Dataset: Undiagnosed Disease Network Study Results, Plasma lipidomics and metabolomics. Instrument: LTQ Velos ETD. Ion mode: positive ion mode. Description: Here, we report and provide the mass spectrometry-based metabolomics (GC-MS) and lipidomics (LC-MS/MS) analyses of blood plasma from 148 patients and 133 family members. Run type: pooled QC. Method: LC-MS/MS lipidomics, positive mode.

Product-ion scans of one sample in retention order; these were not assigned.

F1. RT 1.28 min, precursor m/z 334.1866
317.1465 = 100
316.1459 = 32
299.1028 = 25
271.1137 = 13
215.0543 = 12
204.0506 = 26
171.1680 = 35
169.1298 = 30
167.1810 = 11
157.1703 = 16
123.1521 = 11
115.1355 = 24
113.0284 = 21
111.0630 = 11
109.1153 = 21
101.0762 = 43
99.1228 = 13
97.1126 = 27

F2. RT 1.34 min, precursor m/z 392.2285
375.2168 = 100
374.3774 = 73
357.2887 = 43
356.6794 = 17
341.3222 = 12
332.3295 = 14
329.2420 = 10
262.2113 = 11
171.0800 = 11
157.0598 = 26
149.0792 = 10
123.1405 = 14
115.0326 = 16
113.0697 = 25
111.0523 = 13
101.1165 = 12
99.0704 = 34
97.0704 = 22

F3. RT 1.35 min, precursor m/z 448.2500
431.2524 = 100
430.4406 = 32
413.2274 = 40
397.2169 = 8
381.2294 = 8
371.2239 = 15
318.1841 = 33
301.1800 = 8
187.0684 = 9
169.0802 = 26
156.9815 = 13
141.1265 = 11
123.0314 = 14
115.0478 = 15
113.0323 = 9
109.0535 = 11
99.0334 = 14
97.0226 = 14

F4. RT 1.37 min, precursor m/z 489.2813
480.7379 = 100
478.0456 = 9
472.2393 = 96
471.3276 = 91
470.6919 = 19
454.2311 = 19
453.3651 = 12
445.4105 = 10
443.3652 = 9
431.2170 = 20
429.2452 = 24
413.3521 = 9
401.2117 = 26
391.0676 = 11
377.1109 = 8
369.2526 = 9
359.2702 = 20
253.2668 = 9

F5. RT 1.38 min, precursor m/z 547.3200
530.2541 = 100
529.3754 = 99
528.7426 = 13
512.2886 = 38
511.3034 = 16
503.4087 = 16
489.2151 = 24
487.1441 = 33
470.2889 = 10
459.3260 = 21
457.1012 = 10
449.1772 = 12
433.3329 = 10
427.2548 = 14
417.2331 = 59
343.1772 = 11
341.2562 = 11
195.1741 = 11

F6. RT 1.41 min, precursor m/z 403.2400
386.1849 = 84
385.2595 = 100
375.3208 = 7
368.2610 = 17
367.3100 = 13
359.3102 = 12
357.3248 = 13
345.1305 = 13
343.0902 = 18
329.1696 = 29
327.1742 = 8
304.9346 = 7
284.3102 = 6
283.2520 = 34
271.1075 = 19
255.1937 = 12
249.0817 = 7
197.0976 = 8

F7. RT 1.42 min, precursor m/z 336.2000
318.2464 = 49
318.2045 = 100
318.1719 = 98
222.1490 = 68
177.8855 = 37
164.1066 = 74
162.1882 = 40
138.0919 = 57
123.0806 = 68
115.0757 = 86
109.0996 = 38
101.9672 = 37
99.0442 = 73
97.0643 = 63

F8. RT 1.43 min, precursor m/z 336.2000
319.1872 = 41
318.2192 = 100
301.0958 = 12
300.2575 = 12
278.2359 = 9
276.2889 = 17
261.2072 = 6
248.2550 = 9
222.1754 = 9
169.0142 = 6
164.1286 = 7
123.1202 = 12
115.0332 = 11
113.0812 = 7
111.0490 = 7
101.0633 = 9
99.0355 = 7
97.1033 = 12

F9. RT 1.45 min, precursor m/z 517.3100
500.2859 = 100
499.2426 = 95
482.3010 = 27
473.2419 = 22
459.3321 = 45
457.3062 = 42
443.2325 = 23
441.2989 = 17
440.3426 = 15
429.2338 = 18
419.0781 = 18
387.2269 = 37
327.2061 = 24
325.2313 = 18
311.0335 = 20
269.2354 = 14
255.2178 = 23
197.0815 = 15

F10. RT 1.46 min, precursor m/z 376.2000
359.2241 = 100
358.3456 = 14
341.2121 = 36
340.3244 = 5
331.3152 = 4
325.2745 = 4
313.3485 = 4
301.2153 = 4
299.1994 = 8
169.1187 = 7
157.0738 = 52
155.1431 = 4
141.1227 = 7
127.1510 = 4
115.0829 = 6
113.0324 = 8
99.0750 = 33
97.1338 = 11

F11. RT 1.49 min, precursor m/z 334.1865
317.1603 = 100
316.1890 = 59
299.1594 = 28
271.1061 = 14
215.0588 = 14
204.0537 = 18
171.1347 = 32
169.1938 = 30
157.0724 = 30
155.1751 = 12
149.0547 = 17
123.1044 = 14
115.0896 = 22
110.9656 = 17
109.0641 = 16
101.0507 = 42
99.0836 = 22
97.0089 = 43

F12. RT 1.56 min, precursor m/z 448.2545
448.2593 = 25
431.2264 = 100
430.4257 = 31
413.0857 = 34
371.1786 = 12
318.2118 = 25
204.1080 = 8
187.0280 = 8
169.1459 = 20
157.0736 = 9
141.0155 = 12
124.9895 = 7
123.0422 = 13
115.1169 = 13
113.0475 = 9
109.0529 = 11
99.0265 = 14
97.1174 = 14

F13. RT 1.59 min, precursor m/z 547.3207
530.2406 = 75
529.2668 = 100
512.3491 = 29
511.3497 = 7
503.3495 = 16
501.2536 = 11
489.2644 = 21
487.1487 = 29
485.4866 = 10
471.3224 = 9
470.2696 = 9
459.2866 = 18
456.7776 = 8
449.1909 = 7
417.1896 = 44
415.2818 = 7
345.1737 = 8
317.2293 = 9

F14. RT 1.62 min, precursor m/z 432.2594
424.5107 = 4
416.2407 = 100
415.2286 = 68
398.2453 = 8
397.3402 = 10
389.3701 = 7
387.3265 = 10
382.2266 = 4
375.1837 = 8
373.0799 = 15
356.1797 = 4
345.2366 = 8
323.0174 = 4
321.0581 = 4
303.1827 = 8
302.2506 = 4
293.2292 = 4
209.1306 = 4

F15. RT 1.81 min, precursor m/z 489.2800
480.8134 = 100
472.2714 = 83
471.3414 = 81
459.1745 = 7
454.2148 = 32
445.3743 = 11
443.3235 = 12
431.2762 = 14
429.2147 = 19
412.2739 = 10
401.2834 = 16
391.2274 = 7
359.3436 = 13
357.2599 = 6
329.3175 = 7
283.1250 = 12
271.2106 = 9
255.2451 = 9

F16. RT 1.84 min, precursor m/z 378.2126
361.2103 = 100
360.2367 = 94
343.2992 = 20
342.3242 = 10
318.3180 = 11
248.1611 = 18
181.0966 = 11
171.1280 = 10
156.9799 = 47
141.0992 = 31
129.1682 = 10
123.1333 = 22
115.0958 = 35
113.0300 = 28
111.1425 = 18
101.1330 = 26
99.0400 = 59
97.0791 = 44

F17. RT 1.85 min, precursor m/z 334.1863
317.1655 = 100
316.2388 = 39
299.2352 = 21
215.2100 = 13
204.2000 = 9
171.1039 = 24
169.1439 = 18
167.1285 = 14
157.1293 = 16
143.1583 = 6
140.9847 = 7
131.0895 = 7
123.0997 = 8
115.1158 = 15
113.0515 = 14
109.0697 = 15
99.0705 = 20
97.0444 = 18

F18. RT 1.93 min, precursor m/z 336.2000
336.1992 = 100
319.2637 = 40
318.2252 = 67
301.1690 = 9
292.1414 = 6
290.2315 = 9
278.2084 = 6
276.1416 = 11
248.1362 = 4
222.2537 = 4
157.1575 = 4
123.1276 = 8
115.1153 = 7
113.0618 = 5
101.1052 = 8
99.0457 = 7
97.1262 = 8
95.1287 = 4

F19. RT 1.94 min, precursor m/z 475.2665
459.2619 = 100
458.5024 = 17
457.5289 = 4
441.1221 = 19
425.3184 = 3
416.2279 = 4
400.9639 = 4
399.1897 = 8
346.2074 = 7
329.2169 = 3
215.0999 = 3
169.0860 = 3
156.9736 = 6
137.1184 = 3
123.0326 = 5
113.1456 = 6
111.0952 = 3
99.0191 = 4

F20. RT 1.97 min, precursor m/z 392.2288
384.2460 = 8
375.1807 = 100
374.2377 = 53
357.2031 = 36
356.1598 = 7
332.2393 = 8
329.1123 = 10
315.1973 = 7
280.2328 = 8
262.1431 = 7
169.1264 = 8
157.0298 = 24
123.1653 = 9
114.9882 = 13
113.1264 = 27
111.0487 = 8
99.0124 = 26
97.0564 = 15

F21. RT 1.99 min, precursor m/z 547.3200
530.3082 = 73
529.2912 = 100
512.3696 = 25
511.4537 = 12
503.3114 = 15
489.2480 = 30
487.2260 = 34
473.3050 = 13
471.3741 = 15
459.3083 = 15
449.2494 = 11
443.2992 = 12
417.2614 = 55
415.1895 = 14
403.3513 = 12
399.2401 = 11
359.2881 = 11
357.2674 = 10

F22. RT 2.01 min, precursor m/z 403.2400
386.2077 = 80
385.3034 = 100
384.6874 = 24
368.2236 = 14
361.1311 = 10
359.1787 = 9
357.2736 = 9
345.2916 = 13
343.1541 = 20
329.1985 = 32
326.3188 = 10
315.2895 = 9
313.3091 = 9
284.3168 = 13
283.2314 = 22
271.2139 = 17
254.9733 = 19
181.2001 = 8

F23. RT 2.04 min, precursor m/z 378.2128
361.1590 = 100
360.1200 = 67
343.2556 = 21
332.2992 = 10
318.1258 = 13
248.0959 = 27
231.1494 = 13
171.1541 = 12
156.9827 = 31
142.0926 = 11
141.0707 = 22
137.1300 = 11
123.1316 = 12
115.1200 = 29
113.0956 = 24
111.1193 = 13
101.0914 = 20
99.0611 = 44

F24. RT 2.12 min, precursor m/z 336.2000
319.2437 = 48
318.2206 = 100
301.1331 = 13
300.2803 = 13
294.2909 = 9
292.3175 = 11
278.2241 = 16
276.1694 = 12
273.2192 = 9
248.1619 = 9
236.1345 = 7
218.1178 = 7
123.0688 = 9
115.1255 = 15
109.1373 = 7
101.0722 = 10
99.0304 = 12
97.1074 = 13

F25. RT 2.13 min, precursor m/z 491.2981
483.7538 = 18
475.2929 = 100
474.5105 = 95
473.3556 = 13
457.2106 = 58
439.2746 = 21
432.3466 = 33
417.2521 = 15
415.2234 = 21
362.3095 = 46
319.2641 = 16
243.0694 = 11
157.1657 = 22
141.1151 = 13
125.0791 = 12
123.0850 = 26
113.0764 = 21
111.1352 = 16

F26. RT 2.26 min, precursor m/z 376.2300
359.1657 = 100
358.3353 = 25
341.1937 = 37
340.3015 = 5
331.1689 = 4
316.2755 = 5
299.1587 = 8
271.2393 = 3
215.1393 = 3
171.0501 = 4
169.0349 = 6
157.0357 = 35
141.0891 = 4
123.0621 = 4
113.1398 = 6
111.0942 = 4
99.0734 = 23
97.0387 = 9

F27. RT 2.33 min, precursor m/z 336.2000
336.1989 = 100
319.2264 = 36
318.2245 = 58
301.3055 = 7
294.0481 = 4
292.2083 = 4
291.2167 = 3
290.2931 = 6
278.1918 = 4
276.2419 = 4
273.2045 = 6
248.1826 = 3
171.2006 = 3
169.1950 = 4
159.1528 = 5
123.1188 = 5
115.1432 = 4
101.0901 = 4

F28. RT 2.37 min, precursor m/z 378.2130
369.3682 = 20
361.1782 = 100
360.2939 = 64
359.3322 = 9
343.1877 = 28
327.1035 = 10
301.1896 = 9
248.1528 = 18
157.0632 = 45
141.1349 = 16
123.1472 = 22
115.0620 = 22
113.0658 = 21
111.1356 = 12
101.0322 = 19
99.0702 = 36
97.0929 = 20
95.0622 = 11

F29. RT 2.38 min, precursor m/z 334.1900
317.1698 = 100
316.2649 = 60
299.2296 = 15
298.3626 = 9
288.3299 = 8
215.1444 = 10
183.1258 = 9
171.0670 = 17
169.0629 = 25
167.1580 = 10
157.1504 = 13
149.1714 = 10
131.1338 = 9
115.0511 = 15
113.0502 = 14
109.0919 = 15
101.0763 = 21
99.0336 = 16

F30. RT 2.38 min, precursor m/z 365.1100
365.1062 = 100
347.2532 = 1
347.2269 = 1
203.0530 = 19
185.0423 = 13

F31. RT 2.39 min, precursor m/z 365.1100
348.1544 = 10
347.2453 = 88
337.1747 = 4
333.3106 = 5
329.1945 = 12
323.2575 = 7
319.3259 = 14
311.2253 = 4
307.2396 = 10
305.1630 = 14
303.2549 = 7
301.2707 = 4
291.2157 = 4
277.2094 = 9
265.2759 = 6
203.0305 = 100
185.0322 = 91
179.1876 = 6

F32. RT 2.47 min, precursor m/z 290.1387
273.7423 = 3
273.1151 = 100
272.2679 = 11
271.2416 = 3
255.1196 = 3
227.0349 = 17
185.1169 = 4
169.0868 = 12
168.1115 = 94
127.0533 = 2

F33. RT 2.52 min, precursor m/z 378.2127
361.2361 = 93
360.3135 = 100
347.2369 = 28
343.2547 = 23
334.3389 = 19
320.1017 = 24
319.1524 = 22
318.2540 = 64
296.1752 = 98
290.2761 = 59
289.2486 = 29
248.1360 = 66
157.1366 = 54
138.1032 = 17
115.1105 = 31
113.1181 = 49
99.1017 = 66
97.1347 = 43

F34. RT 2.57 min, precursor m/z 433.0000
416.2576 = 4
415.2158 = 11
351.0153 = 11
268.9952 = 100

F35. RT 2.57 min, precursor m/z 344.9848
262.9820 = 53
180.9787 = 11
104.9923 = 100

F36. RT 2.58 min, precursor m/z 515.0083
268.9990 = 47
186.9958 = 100
104.9923 = 32

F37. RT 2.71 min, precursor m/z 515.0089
268.9989 = 46
268.9174 = 3
186.9958 = 100
104.9923 = 32

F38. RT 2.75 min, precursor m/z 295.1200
277.1898 = 100
259.2706 = 12
251.2178 = 9
249.1918 = 18
237.1213 = 68
235.1176 = 42
233.2365 = 9
223.1626 = 14
221.2139 = 9
207.1105 = 44
195.1077 = 30
193.1019 = 15
191.0609 = 15
181.0721 = 56
179.1746 = 10
165.1429 = 11
137.0903 = 34
123.0341 = 66

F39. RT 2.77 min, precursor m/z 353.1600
353.1616 = 100
335.1320 = 17
307.1053 = 5
295.1270 = 10
293.1159 = 14
279.0809 = 6
270.9998 = 10
265.0916 = 37
253.1239 = 6
251.1968 = 4
239.0565 = 10
237.1347 = 5
223.0408 = 13
209.0372 = 14
195.0632 = 9
193.1343 = 7
181.0462 = 8
122.9812 = 7

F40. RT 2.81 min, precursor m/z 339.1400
321.1627 = 91
293.1388 = 17
281.2214 = 32
279.1431 = 97
267.1484 = 26
265.1196 = 23
257.0246 = 44
251.1029 = 95
239.1098 = 30
235.1793 = 17
225.1186 = 30
223.0807 = 24
221.1750 = 19
209.0692 = 100
207.1550 = 18
193.1216 = 37
181.0952 = 21
123.0040 = 30

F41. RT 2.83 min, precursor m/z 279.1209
261.1782 = 100
251.1617 = 5
243.1749 = 15
237.0789 = 6
235.1559 = 7
233.1418 = 19
221.1052 = 27
219.0942 = 29
217.1723 = 8
205.0387 = 13
197.1425 = 5
191.1703 = 45
181.1571 = 6
177.1283 = 7
165.1662 = 7
151.0696 = 6
123.1013 = 10
121.0718 = 5

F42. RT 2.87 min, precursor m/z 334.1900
317.1509 = 100
316.2405 = 33
299.0327 = 17
275.2186 = 7
257.2045 = 8
215.1935 = 10
204.1864 = 8
187.1881 = 6
171.0647 = 23
169.1259 = 16
167.0799 = 8
157.1486 = 20
149.0338 = 11
131.1337 = 11
123.1365 = 9
115.0678 = 22
111.0948 = 9
109.0919 = 12

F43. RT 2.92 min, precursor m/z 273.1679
256.1345 = 52
255.1673 = 100
254.2723 = 5
245.2272 = 9
241.1393 = 12
231.1444 = 16
229.0840 = 8
227.1668 = 22
215.1234 = 21
213.1935 = 12
201.1424 = 9
199.2484 = 11
187.1307 = 6
183.1227 = 5
139.1799 = 6

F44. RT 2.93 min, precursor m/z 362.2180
362.2213 = 69
345.1894 = 100
344.3133 = 46
343.3276 = 5
327.2904 = 13
302.2227 = 6
299.3739 = 5
232.1502 = 7
181.1434 = 5
169.1432 = 5
157.0913 = 12
123.0860 = 8
113.0297 = 14
111.1019 = 6
101.0829 = 6
99.0798 = 20
97.0953 = 14
95.0769 = 9

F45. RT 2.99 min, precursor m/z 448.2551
431.2147 = 100
430.3624 = 33
429.4178 = 8
413.2420 = 36
397.2250 = 7
385.3222 = 7
371.2314 = 13
318.1715 = 27
169.0986 = 25
157.0704 = 13
141.0684 = 7
127.0441 = 8
123.0546 = 13
115.0623 = 12
113.0651 = 13
109.0382 = 13
99.0592 = 11
97.0610 = 11

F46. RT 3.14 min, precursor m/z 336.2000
319.2935 = 48
318.2941 = 100
301.2654 = 11
300.2863 = 9
290.2882 = 7
277.1863 = 41
276.0235 = 20
218.2566 = 6
210.1566 = 6
204.1981 = 7
189.1044 = 9
150.1481 = 6
141.1359 = 7
131.1068 = 16
123.1586 = 9
115.0879 = 11
101.1288 = 7
99.0858 = 7

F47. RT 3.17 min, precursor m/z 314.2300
297.1284 = 23
296.2043 = 9
255.1701 = 100
254.3218 = 3
169.1160 = 2
153.0751 = 9
135.1509 = 3
85.0468 = 21

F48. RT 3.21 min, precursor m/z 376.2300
359.2312 = 100
341.1708 = 47
340.1904 = 5
299.1341 = 10
229.2051 = 4
171.1529 = 4
169.1621 = 7
157.0718 = 50
141.0856 = 8
125.1160 = 4
123.0545 = 8
121.0953 = 6
115.0416 = 7
113.0507 = 13
111.1434 = 6
109.1462 = 5
99.0766 = 36
97.0869 = 17

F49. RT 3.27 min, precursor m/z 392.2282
384.3013 = 10
375.1751 = 100
374.1914 = 60
357.1702 = 37
356.3054 = 8
346.2690 = 8
341.2607 = 8
329.2275 = 10
262.1826 = 7
157.0501 = 23
148.9929 = 7
139.1378 = 7
127.1126 = 10
123.1184 = 15
115.0441 = 16
113.0452 = 37
111.1320 = 8
97.1220 = 20

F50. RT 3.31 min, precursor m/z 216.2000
199.1676 = 60
198.1619 = 61
193.1534 = 2
188.0791 = 4
180.1285 = 2
175.0111 = 30
174.1434 = 4
170.1801 = 3
160.0331 = 3
159.1600 = 3
158.0013 = 12
156.1503 = 5
100.1048 = 100
87.0333 = 21

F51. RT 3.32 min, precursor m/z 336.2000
319.1655 = 53
318.2592 = 100
301.2154 = 13
300.2719 = 9
292.2848 = 7
290.2711 = 11
285.2626 = 6
278.1917 = 13
277.2351 = 15
276.2825 = 20
273.1981 = 6
248.3120 = 9
206.1779 = 7
141.1826 = 6
131.0815 = 6
115.1546 = 13
111.1285 = 7
97.1223 = 13

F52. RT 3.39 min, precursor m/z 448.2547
431.2261 = 100
430.4674 = 40
429.4821 = 10
413.1740 = 33
371.2151 = 11
318.2754 = 35
301.2478 = 9
204.0526 = 7
169.0290 = 26
157.0871 = 12
141.0328 = 8
123.1111 = 16
115.0667 = 14
113.0575 = 14
111.0983 = 9
109.0836 = 14
99.0240 = 12
97.0451 = 13

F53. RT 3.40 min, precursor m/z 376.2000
359.1590 = 100
358.3568 = 26
357.3249 = 4
341.1523 = 39
316.2400 = 6
300.9295 = 4
299.2072 = 7
209.2206 = 6
171.1801 = 5
169.1767 = 7
157.0212 = 46
141.0908 = 6
123.1554 = 4
113.1440 = 8
111.0790 = 5
101.1050 = 4
99.0573 = 31
97.0673 = 12

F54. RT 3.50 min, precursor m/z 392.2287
375.1577 = 100
374.2734 = 55
373.3898 = 11
357.1362 = 37
356.3353 = 11
332.1782 = 9
329.2252 = 11
157.0551 = 22
153.0826 = 10
127.0771 = 8
125.0912 = 9
123.1432 = 9
115.0891 = 14
112.9965 = 24
109.0557 = 8
101.0497 = 8
99.0436 = 25
97.1196 = 15

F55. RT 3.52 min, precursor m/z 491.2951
483.2903 = 13
475.2723 = 100
474.3436 = 50
457.0680 = 40
441.3462 = 8
439.2257 = 10
432.2786 = 25
415.2066 = 10
362.2425 = 42
319.2844 = 9
171.0128 = 9
157.0528 = 16
141.1163 = 8
123.0720 = 15
115.0518 = 9
113.0592 = 13
111.1437 = 15
99.1166 = 10

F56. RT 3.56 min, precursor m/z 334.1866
317.1726 = 100
316.2650 = 57
299.1795 = 24
274.2417 = 17
215.0033 = 11
171.1775 = 23
169.1064 = 25
167.0019 = 15
157.0677 = 19
149.1137 = 11
141.0965 = 12
123.0196 = 12
115.1205 = 24
113.0657 = 19
111.0304 = 19
101.0172 = 27
99.1191 = 26
97.0458 = 29

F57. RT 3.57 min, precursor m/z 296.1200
279.2463 = 39
278.2155 = 100
277.2435 = 97
260.2544 = 16
259.2738 = 10
254.2339 = 6
253.1046 = 19
250.2510 = 12
249.2986 = 7
238.1632 = 7
237.2805 = 6
236.2125 = 9
235.2049 = 6
207.1822 = 6
199.1616 = 5
181.2221 = 6
149.1629 = 12
137.1230 = 5

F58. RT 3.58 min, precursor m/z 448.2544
431.2450 = 100
430.4920 = 26
429.6571 = 11
413.2475 = 27
381.3516 = 8
371.2085 = 9
318.2146 = 25
204.1670 = 7
169.1057 = 20
157.0932 = 11
141.0820 = 7
125.0214 = 7
123.0621 = 12
115.0902 = 11
113.0524 = 10
109.1124 = 7
99.0448 = 13
97.0471 = 10

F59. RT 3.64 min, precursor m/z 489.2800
489.2809 = 100
481.4907 = 6
480.7922 = 51
472.2487 = 61
471.2194 = 59
454.3125 = 19
453.2266 = 14
445.2680 = 4
443.3930 = 4
431.2965 = 8
429.1951 = 12
415.2194 = 6
401.2326 = 4
389.2266 = 5
375.2015 = 6
359.2636 = 11
211.0489 = 4
197.0250 = 5

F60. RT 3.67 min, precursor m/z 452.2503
452.2547 = 100
443.8590 = 12
435.2469 = 55
434.3532 = 95
433.4061 = 35
418.3027 = 17
417.2508 = 14
392.2603 = 24
363.2886 = 11
322.1520 = 12
157.1061 = 20
141.0463 = 12
123.0575 = 29
115.1435 = 16
113.0457 = 43
111.0348 = 21
99.0381 = 52
97.0440 = 26
